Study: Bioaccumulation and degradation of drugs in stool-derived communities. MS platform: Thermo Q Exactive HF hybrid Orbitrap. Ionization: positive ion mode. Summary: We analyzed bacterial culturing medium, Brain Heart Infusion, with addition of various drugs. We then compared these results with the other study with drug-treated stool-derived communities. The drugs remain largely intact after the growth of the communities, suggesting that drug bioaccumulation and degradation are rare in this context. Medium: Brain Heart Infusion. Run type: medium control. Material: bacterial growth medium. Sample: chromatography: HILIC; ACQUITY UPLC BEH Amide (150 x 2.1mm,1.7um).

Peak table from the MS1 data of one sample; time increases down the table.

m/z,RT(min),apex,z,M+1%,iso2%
343.0322,0.98,3.2e5,-,-,-
87.0637,0.98,2.9e5,-,-,-
169.0689,0.99,4.2e5,-,-,-
453.0339,0.99,3.4e5,-,-,-
108.0480,0.99,2.8e5,-,-,-
163.1230,0.99,2.4e5,-,-,-
95.0131,1.00,2.4e6,-,-,-
226.1549,1.00,5.4e5,-,-,-
139.1230,1.00,5.2e5,-,-,-
391.0059,1.00,2.8e5,-,-,-
152.0342,1.00,6.7e5,-,-,-
112.0759,1.00,5.5e5,-,-,-
243.1227,1.00,4.4e5,-,-,-
161.1073,1.00,3.8e5,-,-,-
239.1026,1.00,3.6e5,-,-,-
208.0968,1.00,3.3e5,-,-,-
205.0860,1.00,2.9e5,-,-,-
195.0764,1.00,2.7e5,-,-,-
390.0132,1.00,2.7e5,-,-,-
155.0533,1.00,2.0e5,-,-,-
112.0507,1.00,2.0e5,-,-,-
236.0917,1.00,1.8e5,-,-,-
252.0867,1.01,2.4e6,1,15,-
158.0812,1.01,1.4e6,-,-,-
177.0546,1.01,1.3e6,-,-,-
140.0343,1.01,4.6e5,-,-,-
306.0170,1.01,4.6e5,-,-,-
239.1279,1.01,3.2e5,-,-,-
214.1226,1.01,3.2e5,-,-,-
238.1074,1.01,3.0e5,-,-,-
160.0969,1.01,2.8e5,-,-,-
85.0400,1.01,2.8e5,-,-,-
255.1340,1.01,2.4e5,-,-,-
176.0917,1.01,2.4e5,-,-,-
285.1332,1.01,2.3e5,-,-,-
151.0424,1.01,2.3e5,-,-,-
374.0529,1.01,2.2e5,-,-,-
181.0971,1.01,1.9e5,-,-,-
157.0972,1.01,1.7e5,-,-,-
204.1020,1.02,2.0e6,-,-,-
224.1394,1.02,8.9e5,-,-,-
225.1234,1.02,7.0e5,-,-,-
275.1060,1.02,6.4e5,-,-,-
178.0863,1.02,5.6e5,-,-,-
325.1259,1.02,4.0e5,-,-,-
173.1073,1.02,3.9e5,-,-,-
210.0761,1.02,3.9e5,-,-,-
138.0550,1.02,2.8e5,-,-,-
216.1020,1.02,2.7e5,-,-,-
422.0392,1.02,2.6e5,-,-,-
303.1438,1.02,2.2e5,-,-,-
214.1071,1.02,2.0e5,-,-,-
206.0813,1.02,1.9e5,-,-,-
132.1020,1.02,2.5e6,-,-,-
175.1077,1.02,2.2e6,1,8,-
221.0921,1.02,5.5e5,-,-,-
86.0968,1.02,5.2e5,-,-,-
238.0709,1.02,5.1e5,-,-,-
129.1023,1.02,4.6e5,-,-,-
360.9788,1.02,4.3e5,-,-,-
171.0635,1.02,3.9e5,-,-,-
267.0742,1.02,2.1e5,-,-,-
430.0433,1.02,1.9e5,-,-,-
153.0580,1.03,5.5e5,-,-,-
162.1026,1.03,5.5e5,-,-,-
320.1704,1.03,3.2e5,-,-,-
158.1176,1.03,2.9e5,-,-,-
202.0863,1.03,2.8e5,-,-,-
221.0013,1.03,2.1e5,-,-,-
182.0812,1.04,2.0e6,1,10,-
167.0737,1.04,1.7e6,1,9,-
102.0553,1.04,1.5e6,-,-,-
161.0921,1.04,5.3e5,-,-,-
242.0329,1.04,5.1e5,-,-,-
200.0918,1.04,3.3e5,-,-,-
225.0064,1.04,3.2e5,-,-,-
205.1053,1.04,2.9e5,-,-,-
105.9543,1.04,2.3e5,-,-,-
232.9860,1.04,1.9e5,-,-,-
230.1176,1.04,1.8e5,-,-,-
241.0932,1.04,2.2e6,1,10,-
151.1230,1.04,8.4e5,-,-,-
274.0122,1.04,5.4e5,-,-,-
138.0914,1.04,5.3e5,-,-,-
379.9845,1.04,5.3e5,-,-,-
114.0551,1.04,3.2e5,-,-,-
121.0628,1.04,3.2e5,-,-,-
168.0842,1.04,2.2e5,-,-,-
224.0666,1.04,1.8e5,-,-,-
144.1019,1.04,1.7e5,-,-,-
114.0664,1.05,2.0e6,-,-,-
210.1238,1.05,1.8e6,-,-,-
164.0707,1.05,8.4e5,-,-,-
347.1854,1.05,5.1e5,-,-,-
103.9559,1.05,4.0e5,-,-,-
201.1235,1.05,2.6e5,-,-,-
109.0226,1.05,2.2e5,-,-,-
267.1340,1.05,2.2e5,-,-,-
338.9581,1.05,1.9e5,-,-,-
330.2640,1.06,9.9e5,-,-,-
98.9844,1.06,8.2e5,-,-,-
145.0496,1.06,8.0e5,-,-,-
230.1024,1.06,6.2e5,-,-,-
239.1233,1.06,6.1e5,-,-,-
186.1125,1.06,2.4e5,-,-,-
221.1383,1.06,1.8e5,-,-,-
107.0732,1.06,8.9e5,-,-,-
340.2485,1.06,5.5e5,-,-,-
146.1177,1.06,5.4e5,-,-,-
258.1086,1.06,3.7e5,-,-,-
280.0486,1.06,3.5e5,-,-,-
195.1130,1.06,3.0e5,-,-,-
468.0488,1.06,2.5e5,-,-,-
109.0763,1.06,2.4e5,-,-,-
217.1335,1.06,2.1e5,-,-,-
115.0756,1.06,2.0e5,-,-,-
239.9956,1.06,1.9e5,-,-,-
178.1187,1.06,1.9e5,-,-,-
211.1093,1.07,1.1e6,-,-,-
103.1314,1.07,7.3e5,-,-,-
93.0451,1.07,6.5e5,-,-,-
254.1024,1.07,5.7e5,-,-,-
408.0490,1.07,3.9e5,-,-,-
271.1419,1.07,3.4e5,-,-,-
299.1603,1.07,3.0e5,-,-,-
248.0918,1.07,2.0e5,-,-,-
60.9067,1.07,1.7e5,-,-,-
121.0398,1.08,2.0e6,-,-,-
342.2640,1.08,1.3e6,1,17,-
186.9810,1.08,1.0e6,-,-,-
251.1853,1.08,8.8e5,-,-,-
358.0221,1.08,5.3e5,-,-,-
194.1038,1.08,3.6e5,-,-,-
95.0607,1.08,3.2e5,-,-,-
294.0284,1.08,2.3e5,-,-,-
331.2673,1.08,2.2e5,-,-,-
218.2115,1.08,2.2e5,-,-,-
285.0169,1.08,2.1e5,-,-,-
155.0469,1.08,2.0e5,-,-,-
194.0812,1.08,1.9e5,-,-,-
356.2795,1.08,1.8e5,-,-,-
254.1393,1.08,1.8e5,-,-,-
122.1001,1.09,1.3e6,-,-,-
120.0692,1.09,6.6e5,-,-,-
249.0170,1.09,5.4e5,-,-,-
198.0949,1.09,5.2e5,-,-,-
147.9837,1.09,2.5e5,-,-,-
324.1919,1.09,2.3e5,-,-,-
193.9593,1.09,2.2e5,-,-,-
360.0228,1.09,2.1e5,-,-,-
117.1026,1.09,1.7e5,-,-,-
142.0475,1.09,3.0e5,-,-,-
230.0111,1.09,2.9e5,-,-,-
128.0820,1.09,2.0e5,-,-,-
107.0706,1.10,7.9e5,-,-,-
227.1026,1.10,5.8e5,-,-,-
143.9592,1.10,2.4e5,-,-,-
142.9912,1.10,1.9e5,-,-,-
128.1435,1.10,1.8e5,-,-,-
164.0529,1.10,2.0e6,1,8,-
176.1070,1.10,9.0e5,-,-,-
297.1447,1.10,7.9e5,-,-,-
178.1339,1.10,5.3e5,-,-,-
145.9855,1.10,4.7e5,-,-,-
140.9958,1.10,3.6e5,-,-,-
143.0816,1.10,3.4e5,-,-,-
234.9902,1.10,1.7e5,-,-,-
341.9238,1.11,2.1e5,-,-,-
190.0973,1.12,7.8e5,-,-,-
191.9622,1.12,6.2e5,-,-,-
197.0845,1.12,4.3e5,-,-,-
360.0377,1.12,3.8e5,-,-,-
144.1384,1.12,3.7e5,-,-,-
281.1068,1.12,3.4e5,-,-,-
152.0819,1.12,2.5e5,-,-,-
274.0745,1.12,2.2e5,-,-,-
248.1141,1.13,3.0e5,-,-,-
190.1074,1.13,2.8e5,-,-,-
299.0073,1.13,1.8e5,-,-,-
139.0866,1.13,2.3e5,-,-,-
234.0795,1.13,2.0e5,-,-,-
154.0863,1.14,1.6e6,1,7,-
170.1540,1.14,8.6e5,-,-,-
147.0917,1.14,8.4e5,-,-,-
278.1599,1.14,6.8e5,-,-,-
151.0966,1.14,3.8e5,-,-,-
168.1132,1.14,3.2e5,-,-,-
148.0757,1.14,3.0e5,-,-,-
301.1759,1.14,2.6e5,-,-,-
252.1232,1.14,2.2e5,-,-,-
138.0663,1.14,1.9e5,-,-,-
108.0447,1.14,1.7e5,-,-,-
105.0662,1.15,9.9e5,-,-,-
283.1153,1.15,5.6e5,-,-,-
180.1383,1.15,4.7e5,-,-,-
243.1228,1.15,3.5e5,-,-,-
432.3108,1.15,2.2e5,-,-,-
62.0606,1.15,1.8e5,-,-,-
237.0057,1.15,4.2e5,-,-,-
206.1653,1.15,3.8e5,-,-,-
